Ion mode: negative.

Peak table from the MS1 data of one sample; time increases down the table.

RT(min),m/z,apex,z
0.07,106.991,4.1e0,-
0.07,144.946,3.0e0,-
0.08,190.928,1.6e1,-
0.08,275.032,3.0e0,-
0.09,162.983,1.6e1,-
0.10,101.948,5.1e0,-
0.11,173.878,1.0e1,-
0.11,334.792,4.6e0,-
0.12,145.935,7.1e0,-
0.13,210.951,8.1e0,-
0.14,206.909,3.0e0,-
0.15,101.945,6.1e0,-
0.15,336.860,4.1e0,-
0.16,146.936,1.6e1,-
0.16,116.924,1.2e1,-
0.16,136.913,5.1e0,-
0.17,206.975,2.4e1,-
0.17,162.895,1.2e1,-
0.17,152.890,3.0e0,-
0.18,118.993,1.1e1,-
0.18,103.924,1.0e1,-
0.19,117.935,6.5e0,-
0.21,134.986,1.2e1,-
0.21,105.938,3.0e0,-
0.21,182.958,2.0e0,-
0.22,178.979,1.2e1,-
0.22,175.869,2.0e0,-
0.24,183.016,1.6e1,-
0.24,229.021,7.1e0,-
0.25,145.934,8.1e0,-
0.25,104.926,4.1e0,-
0.25,142.905,3.0e0,-
0.25,100.958,2.0e0,-
0.25,134.990,1.5e1,-
0.25,180.901,7.1e0,-
0.25,151.920,3.0e0,-
0.26,174.871,5.1e0,-
0.26,180.838,4.1e0,-
0.28,152.901,3.0e0,-
0.30,262.857,1.2e1,-
0.30,102.950,2.8e1,-
0.30,134.986,1.4e1,-
0.30,151.920,3.0e0,-
0.32,116.927,1.6e1,-
0.32,178.977,8.1e0,-
0.34,103.922,9.1e0,-
0.35,132.869,4.1e0,-
0.36,146.887,4.8e0,-
0.36,162.984,1.6e1,-
0.36,174.881,6.8e0,-
0.37,307.858,5.9e0,-
0.37,158.900,4.1e0,-
0.38,352.849,1.1e1,-
0.38,156.902,6.1e0,-
0.39,159.897,5.1e0,-
0.40,212.941,2.0e0,-
0.41,162.898,1.3e1,-
0.41,117.927,4.1e0,-
0.41,174.872,4.1e0,-
0.41,263.868,6.1e0,-
0.42,173.865,6.1e0,-
0.44,145.932,9.1e0,-
0.44,308.863,3.0e0,-
0.45,615.705,2.0e0,-
0.46,183.016,1.6e1,-
0.48,116.927,1.5e1,-
0.48,132.868,3.0e0,-
0.48,188.941,3.0e0,-
0.48,207.919,3.0e0,-
0.49,146.943,1.4e1,-
0.49,180.899,5.1e0,-
0.49,178.843,3.0e0,-
0.50,219.863,2.0e0,-
0.52,159.895,8.1e0,-
0.52,173.863,8.1e0,-
0.52,554.719,3.0e0,-
0.52,103.951,2.0e0,-
0.52,323.910,2.0e0,-
0.53,178.982,9.8e0,-
0.54,115.925,4.1e0,-
0.54,205.919,3.0e0,-
0.55,183.018,1.7e1,-
0.55,146.939,1.3e1,-
0.56,101.930,5.1e0,-
0.56,644.657,3.0e0,-
0.57,350.844,2.0e0,-
0.58,105.936,3.0e0,-
0.59,190.927,2.1e1,-
0.60,229.025,6.1e0,-
0.60,136.906,3.0e0,-
0.61,112.983,3.0e0,-
0.61,104.925,2.0e0,-
0.61,168.894,2.0e0,-
0.62,102.948,2.2e1,-
0.63,128.932,5.1e0,-
0.63,184.024,2.0e0,-
0.64,130.889,3.0e0,-
0.64,117.928,3.0e0,-
0.65,146.892,5.1e0,-
0.65,129.883,2.0e0,-
0.66,162.987,1.3e1,-
0.66,178.980,1.2e1,-
0.67,146.937,1.7e1,-
0.67,162.894,1.0e1,-
0.72,540.874,2.8e1,-
0.72,541.887,2.4e1,-
0.72,1204.791,2.0e1,-
0.73,749.830,3.3e1,-
0.73,230.967,1.5e1,-
0.73,652.844,1.0e1,-
0.74,802.760,1.4e1,-
0.87,618.080,2.2e1,-
0.88,517.149,3.6e1,-
0.88,367.108,3.3e1,-
0.88,154.000,3.1e1,-
0.89,105.020,1.0e1,-
0.90,299.027,3.3e1,-
0.90,567.064,2.5e1,-
0.90,211.903,1.7e1,-
0.91,149.916,1.8e1,-
0.93,298.874,2.8e1,-
0.94,549.061,3.7e1,-
0.94,325.076,2.7e1,-
0.95,741.132,4.4e1,-
0.95,473.152,4.1e1,-
0.95,117.020,3.7e1,-
0.95,101.022,3.4e1,-
0.95,1207.350,3.1e1,-
0.95,129.021,3.0e1,-
0.96,1140.155,3.8e1,-
0.96,1079.170,3.7e1,-
0.96,768.058,2.2e1,-
0.96,360.716,3.8e1,-
0.96,194.936,3.8e1,-
0.96,1021.057,2.8e1,-
0.98,362.716,3.2e1,-
0.98,703.969,1.8e1,-
0.99,362.723,3.1e1,-
0.99,126.906,2.2e1,-
1.01,234.887,2.3e1,-
1.01,270.848,2.2e1,-
1.01,884.814,1.3e1,-
1.02,795.827,1.4e1,-
1.02,715.911,1.2e1,-
1.04,259.027,3.1e1,-
1.04,145.020,9.2e0,-
1.04,151.887,8.1e0,-
1.05,209.070,3.0e1,-
1.05,567.062,2.3e1,-
1.05,383.762,1.9e1,-
1.06,617.962,2.2e1,-
1.06,618.958,1.6e1,-
1.06,134.019,1.2e1,-
1.07,323.033,2.6e1,-
1.07,248.855,2.4e1,-
1.07,333.065,1.0e1,-
1.08,103.918,8.1e0,-
1.09,322.862,2.5e1,-
1.09,323.891,2.3e1,-
1.10,142.999,4.0e1,-
1.10,224.884,2.4e1,-
1.12,152.900,2.3e1,-
1.12,179.050,2.0e1,-
1.12,145.016,1.3e1,-
1.12,417.955,1.2e1,-
1.12,117.016,9.1e0,-
1.12,283.902,8.4e0,-
1.13,560.005,2.3e1,-
1.13,129.025,1.7e1,-
1.13,183.018,1.2e1,-
1.14,601.143,4.3e1,-
1.15,601.134,4.1e1,-
1.15,116.928,1.7e1,-
1.15,111.013,9.1e0,-
1.16,869.014,7.1e0,-
1.17,152.896,2.2e1,-
1.17,479.957,2.0e1,-
1.17,530.005,1.1e1,-
1.18,308.084,2.3e1,-
1.18,128.035,2.6e1,-
1.18,143.047,2.2e1,-
1.19,307.077,3.4e1,-
1.19,493.957,2.6e1,-
1.19,259.017,2.4e1,-
1.19,288.064,2.2e1,-
1.19,338.067,1.6e1,-
1.19,560.017,1.5e1,-
1.19,245.043,7.1e0,-
1.20,457.969,2.5e1,-
1.21,254.079,3.6e1,-
1.22,391.038,3.1e1,-
1.23,175.027,2.6e1,-
1.23,456.946,2.5e1,-
1.23,816.017,1.9e1,-
1.23,116.017,9.8e0,-
1.23,167.889,7.1e0,-
1.23,706.056,4.1e0,-
1.24,643.174,3.6e1,-
1.24,345.042,8.1e0,-
1.25,503.166,1.5e1,-
1.25,773.028,5.1e0,-
1.26,540.910,8.1e0,-
1.28,756.014,3.3e1,-
1.28,152.900,2.3e1,-
1.28,362.005,1.8e1,-
1.28,103.920,8.1e0,-
1.29,330.049,9.1e0,-
1.30,270.851,5.1e0,-
1.31,101.026,1.2e1,-
1.32,741.011,1.7e1,-
1.32,437.068,9.1e0,-
1.33,788.034,2.9e1,-
1.33,392.039,2.5e1,-
1.33,748.053,2.5e1,-
1.33,704.083,2.1e1,-
1.34,274.992,3.9e1,-
1.34,535.053,1.1e1,-
1.34,268.914,1.0e1,-
1.34,248.853,3.1e1,-
1.34,458.966,2.0e1,-
1.34,734.084,1.9e1,-
1.34,332.012,1.7e1,-
1.34,168.893,1.2e1,-
1.34,1152.980,9.1e0,-
1.34,487.947,8.1e0,-
1.35,399.994,1.5e1,-
1.35,834.999,1.0e1,-
1.36,248.848,2.3e1,-
1.36,719.044,2.2e1,-
1.36,801.989,2.0e1,-
1.36,538.926,1.7e1,-
1.37,428.950,2.0e1,-
1.37,357.792,1.6e1,-
1.37,195.040,1.5e1,-
1.37,103.924,8.0e0,-
1.38,161.989,4.1e1,-
1.38,741.025,3.7e1,-
1.38,466.053,2.7e1,-
1.38,602.982,1.6e1,-
1.39,758.007,4.4e1,-
1.40,739.039,4.3e1,-
1.40,816.004,2.4e1,-
1.40,410.938,2.1e1,-
1.40,459.968,1.3e1,-
1.40,723.040,1.2e1,-
1.40,477.968,1.2e1,-
1.40,741.034,3.8e1,-
1.40,355.009,5.1e0,-
1.41,687.085,2.7e1,-
1.41,858.958,5.1e0,-
1.42,788.024,2.6e1,-
1.43,437.986,4.2e1,-
1.43,747.079,2.2e1,-
1.43,802.003,1.5e1,-
1.43,116.926,1.4e1,-
1.43,802.989,1.4e1,-
1.43,725.037,1.0e1,-
1.43,102.951,6.4e0,-
1.43,112.987,5.1e0,-
1.44,458.960,3.1e1,-
1.44,613.141,1.0e1,-
1.44,145.057,9.1e0,-
1.45,719.042,3.9e1,-
1.45,160.009,3.3e1,-
1.45,442.010,1.8e1,-
1.45,392.040,1.8e1,-
1.45,273.097,1.8e1,-
1.45,707.055,1.6e1,-
1.45,689.076,3.0e1,-
1.45,230.957,2.0e1,-
1.45,736.086,1.1e1,-
1.45,309.075,8.0e0,-
1.46,764.048,3.5e1,1
1.46,735.068,2.8e1,-
1.46,428.013,1.1e1,-
1.47,651.119,3.9e1,-
1.47,637.112,3.7e1,-
1.47,330.040,2.8e1,-
1.47,669.070,2.8e1,-
1.47,725.037,1.0e1,-
1.47,135.970,9.1e0,-
1.48,721.022,2.3e1,-
1.48,742.021,1.5e1,-
1.48,765.061,1.3e1,-
1.48,166.099,9.1e0,-
1.49,748.035,4.2e1,-
1.49,1084.156,2.1e1,-
1.49,554.930,1.9e1,-
1.49,737.057,1.1e1,-
1.49,767.055,7.5e0,-
1.50,1056.165,3.8e1,-
1.50,691.075,1.0e1,-
1.50,1089.101,5.7e0,-
1.51,969.195,2.6e1,-
1.51,1086.149,1.5e1,-
1.51,847.139,1.2e1,-
1.51,747.071,2.9e1,-
1.51,227.022,1.1e1,-
1.51,112.989,8.8e0,-
1.51,454.960,7.1e0,-
1.52,565.040,3.8e1,-
1.52,771.036,2.9e1,-
1.53,812.988,1.1e1,-
1.54,1022.149,2.9e1,-
1.54,308.076,1.8e1,-
1.54,788.018,1.7e1,-
1.55,1051.155,3.3e1,-
1.55,467.998,2.0e1,-
1.55,360.891,4.1e0,-
1.56,829.983,1.2e1,-
1.56,111.010,7.1e0,-
1.56,103.921,6.1e0,-
1.57,620.031,1.1e1,-
1.57,196.886,1.1e1,-
1.58,101.023,9.1e0,-
1.59,133.050,1.3e1,-
1.59,145.055,9.1e0,-
1.59,102.951,6.1e0,-
1.60,611.159,3.2e1,-
1.61,248.848,3.7e1,-
1.61,484.899,6.1e0,-
1.62,428.960,3.4e1,-
1.62,152.899,3.2e1,-
1.62,428.952,3.4e1,-
1.62,179.996,1.4e1,-
1.62,546.863,1.3e1,-
1.62,795.081,1.3e1,-
1.62,721.045,1.3e1,-
1.63,762.133,1.2e1,-
1.63,168.888,1.2e1,-
1.63,306.089,8.4e0,-
1.64,286.797,6.1e0,-
1.65,777.083,1.3e1,-
1.65,438.990,1.1e1,-
1.65,184.866,1.0e1,-
1.66,511.992,3.4e1,-
1.66,772.987,3.3e1,-
1.66,611.140,2.8e1,-
1.66,332.009,2.4e1,-
1.66,743.026,2.0e1,-
1.66,789.028,1.8e1,-
1.67,402.936,1.0e1,-
1.67,792.136,9.1e0,-
1.67,774.989,2.9e1,-
1.67,227.025,2.8e1,-
1.67,759.023,2.8e1,-
1.67,869.953,1.2e1,-
1.67,225.986,8.1e0,-
1.67,145.048,7.1e0,-
1.68,719.066,2.3e1,-
1.68,247.838,2.3e1,-
1.68,241.005,2.0e1,-
1.68,1134.008,1.8e1,-
1.68,135.968,1.6e1,-
1.68,760.008,1.5e1,-
1.68,661.079,1.2e1,-
1.68,514.836,6.1e0,-
1.69,358.596,3.6e1,-
1.69,116.018,3.2e1,-
1.69,508.915,3.1e1,-
1.69,515.950,2.0e1,-
1.69,529.962,1.6e1,-
1.69,265.896,5.1e0,-
1.69,360.345,5.1e0,-
1.70,720.026,3.4e1,-
1.70,290.985,3.2e1,-
1.70,1129.018,3.2e1,-
1.70,637.109,2.1e1,-
1.70,164.969,1.0e1,-
1.70,831.025,7.1e0,-
1.71,195.035,3.9e1,-
1.71,1189.049,3.0e1,-
1.71,195.972,2.3e1,-
1.71,482.902,1.6e1,-
1.71,808.947,6.4e0,-
1.71,812.014,6.1e0,-
1.72,802.991,2.5e1,-
1.72,565.051,2.2e1,-
1.72,284.941,1.6e1,-
1.72,506.931,8.2e0,-
1.72,196.891,6.8e0,-
1.72,404.024,5.1e0,-
1.72,853.913,4.0e0,-
1.73,247.846,2.7e1,-
1.73,410.940,2.2e1,-
1.73,135.972,2.0e1,-
1.73,196.957,1.8e1,-
1.73,170.941,8.1e0,-
1.74,538.930,2.5e1,-
1.74,152.900,1.6e1,-
1.74,115.006,1.3e1,-
1.75,183.858,5.1e0,-
1.76,486.959,2.4e1,-
1.76,452.030,1.6e1,-
1.78,1046.299,8.6e0,-
1.79,146.936,5.1e0,-
1.80,103.919,9.1e0,-
1.81,128.035,1.9e1,-
1.81,116.930,1.2e1,-
1.82,179.050,4.1e0,-
